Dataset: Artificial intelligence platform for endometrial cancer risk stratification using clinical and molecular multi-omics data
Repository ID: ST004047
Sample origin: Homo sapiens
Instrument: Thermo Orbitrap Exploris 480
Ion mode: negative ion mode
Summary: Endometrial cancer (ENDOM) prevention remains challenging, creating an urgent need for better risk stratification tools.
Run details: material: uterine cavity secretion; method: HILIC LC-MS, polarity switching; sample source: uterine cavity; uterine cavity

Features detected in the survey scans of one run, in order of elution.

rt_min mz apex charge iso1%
7.39 540.054 5.1e6 1 18
7.39 662.102 5.1e5 1 23
7.39 229.012 4.9e5 - -
7.40 354.061 9.6e5 1 12
7.40 329.030 5.3e5 - -
7.41 300.049 3.9e6 1 9
7.41 382.052 5.7e5 - -
7.41 376.043 3.6e5 - -
7.43 361.067 3.6e5 - -
7.45 116.929 2.4e6 - -
7.45 383.120 6.9e5 1 20
7.46 103.040 1.3e6 - -
7.48 726.195 3.6e5 1 29
7.49 588.075 4.3e5 - -
7.52 610.166 2.1e6 1 26
7.52 632.148 3.7e5 1 20
7.53 75.009 1.1e6 - -
7.53 334.126 8.3e5 1 13
7.53 467.035 6.8e5 1 16
7.53 88.040 6.4e5 - -
7.54 428.027 8.4e5 1 14
7.55 297.071 4.7e5 - -
7.57 426.022 4.0e6 - -
7.57 445.053 1.6e6 1 15
7.57 275.089 1.2e6 1 12
7.57 165.005 6.9e5 - -
7.57 526.066 4.6e5 1 18
7.58 482.102 1.8e6 1 18
7.58 448.004 1.5e6 1 14
7.58 504.084 6.9e5 1 26
7.58 530.007 3.9e5 - -
7.60 322.045 5.8e5 - -
7.61 282.958 9.6e5 1 8
7.61 731.317 7.6e5 2 82
7.61 345.580 3.9e5 2 44
7.62 78.959 4.1e6 - -
7.62 116.929 2.4e6 - -
7.64 112.052 4.8e5 - -
7.65 103.040 1.3e6 - -
7.67 766.835 1.8e6 2 85
7.67 777.826 5.6e5 2 71
7.67 364.961 5.6e5 - -
7.67 632.095 3.9e5 1 38
7.68 110.025 1.4e6 - -
7.68 112.052 4.9e5 - -
7.69 78.959 4.4e6 - -
7.69 610.113 1.4e6 1 24
7.69 402.995 1.1e6 1 13
7.69 304.553 1.1e6 2 27
7.70 386.008 3.1e6 1 13
7.70 579.027 1.8e6 1 17
7.70 468.011 1.5e6 - -
7.70 550.014 8.4e5 - -
7.70 346.016 7.3e5 - -
7.70 358.018 7.2e5 - -
7.70 601.009 5.3e5 - -
7.70 632.017 4.5e5 - -
7.70 300.000 3.6e5 - -
7.71 110.025 3.9e6 1 6
7.71 194.906 3.8e6 - -
7.71 284.041 2.3e6 1 12
7.71 128.035 1.7e6 - -
7.71 196.062 1.5e6 1 8
7.71 216.051 1.1e6 1 9
7.71 238.033 6.4e5 - -
7.71 111.009 6.2e5 - -
7.71 172.062 5.8e5 - -
7.71 462.004 5.2e5 - -
7.71 707.078 5.2e5 - -
7.71 685.095 5.1e5 1 31
7.71 751.041 4.6e5 1 23
7.71 194.043 4.6e5 - -
7.71 380.000 4.1e5 - -
7.71 401.982 3.9e5 - -
7.72 285.132 1.5e6 1 9
7.72 483.985 5.4e5 - -
7.73 75.009 1.1e6 - -
7.73 195.906 6.1e5 - -
7.73 271.116 4.3e5 - -
7.74 604.070 6.8e5 1 22
7.74 441.033 6.2e5 - -
7.78 549.953 7.8e5 1 33
7.79 426.162 5.3e5 1 21
7.80 505.988 5.5e6 1 13
7.80 527.970 1.8e6 1 23
7.81 103.040 1.4e6 - -
7.82 497.065 6.5e5 1 22
7.82 353.004 4.4e5 - -
7.83 73.030 9.6e5 - -
7.83 178.973 7.3e5 - -
7.83 487.105 6.4e5 - -
7.83 569.108 5.3e5 1 17
7.84 221.067 3.5e6 1 11
7.84 161.046 2.5e6 1 7
7.84 539.139 2.3e6 1 21
7.84 503.162 2.2e6 1 22
7.84 465.123 2.2e6 1 19
7.84 341.109 1.4e6 1 14
7.84 425.130 1.4e6 1 18
7.84 282.029 1.0e6 - -
7.84 101.024 9.8e5 - -
7.84 470.669 9.6e5 2 46
7.84 601.139 7.3e5 1 20
7.84 585.085 7.3e5 1 20
7.84 563.183 7.1e5 1 21
7.84 405.101 6.9e5 1 17
7.84 583.088 6.5e5 1 15
7.84 547.126 5.7e5 1 20
7.84 639.198 5.6e5 1 26
7.84 113.024 4.6e5 - -
7.84 585.165 4.4e5 1 26
7.84 143.035 4.1e5 - -
7.84 628.176 4.0e5 1 24
7.84 303.070 3.6e5 - -
7.86 658.231 9.4e5 1 29
7.88 582.118 1.8e6 1 28
7.89 644.181 1.6e6 1 38
7.89 259.022 1.4e6 - -
7.89 290.556 9.2e5 2 18
7.89 604.100 5.6e5 1 25
7.89 819.873 5.1e5 1 23
7.89 447.063 5.1e5 - -
7.89 304.018 4.3e5 - -
7.89 302.065 4.2e5 - -
7.89 502.178 3.6e5 1 21
7.90 222.015 2.4e6 - -
7.90 425.081 1.8e6 1 18
7.90 307.151 1.0e6 1 15
7.91 639.140 5.3e5 1 53
7.92 319.066 7.0e5 2 25
7.93 187.109 5.6e5 - -
7.93 243.997 4.6e5 - -
7.94 482.961 4.3e5 - -
7.99 408.003 6.8e5 1 13
7.99 502.989 4.0e5 1 15
8.00 75.009 1.1e6 - -
8.02 194.906 3.0e6 - -
8.02 272.883 3.6e5 - -
8.03 116.929 2.0e6 - -
8.03 503.973 9.0e5 1 14
8.03 195.906 4.8e5 1 12
8.03 490.006 4.2e5 1 18
8.04 326.000 1.4e6 - -
8.06 124.007 6.1e5 - -
8.06 346.977 4.4e5 - -
8.07 303.013 7.6e5 - -
8.07 772.219 5.8e5 1 34
8.07 293.135 4.2e5 - -
8.08 385.606 7.8e5 3 45
8.08 882.869 4.0e5 1 28
8.08 196.054 3.9e5 - -
8.08 428.980 3.7e5 - -
8.09 146.966 4.4e5 - -
8.09 78.919 4.2e5 - -
8.10 259.971 4.3e5 - -
8.13 73.029 6.4e5 - -
8.16 103.040 1.5e6 - -
8.16 806.818 3.9e5 2 82
8.18 576.105 4.6e5 1 20
8.19 554.123 1.8e6 1 22
8.19 620.020 4.8e5 1 25
8.19 145.062 4.3e5 - -
8.21 274.141 1.1e6 1 11
8.21 388.075 4.6e5 2 36
8.21 649.101 4.6e5 1 25
8.21 338.049 4.1e5 - -
8.22 655.108 2.6e6 1 24
8.22 133.014 1.8e6 - -
8.22 136.965 1.6e6 - -
8.22 677.090 1.3e6 1 28
8.22 316.060 1.0e6 2 27
8.22 272.089 1.0e6 1 13
8.22 306.067 9.5e5 2 39
8.22 306.076 6.7e5 - -
8.22 187.109 6.6e5 - -
8.22 315.041 4.6e5 - -
8.23 124.007 8.9e5 - -
8.23 73.030 6.6e5 - -
8.23 304.061 6.4e5 - -
8.23 146.046 6.0e5 - -
8.24 126.905 4.4e6 - -
8.24 307.151 1.1e6 - -
8.24 855.849 4.1e5 - -
8.24 215.033 3.8e5 - -
8.27 75.009 1.2e6 - -
8.28 773.197 5.4e5 1 29
8.28 326.074 3.9e5 - -
8.29 386.095 4.1e5 2 38
8.35 302.065 6.6e5 1 12
8.36 168.043 3.4e6 1 6
8.36 242.080 1.8e6 - -
8.38 369.590 7.2e5 2 25
8.38 740.187 4.1e5 1 30
8.41 327.181 2.8e6 1 20
8.42 75.009 1.2e6 - -
8.42 931.765 4.3e5 - -
8.42 986.457 4.2e5 - -
8.44 986.516 3.8e5 - -
8.45 326.197 4.5e5 - -
8.48 369.276 1.9e6 - -
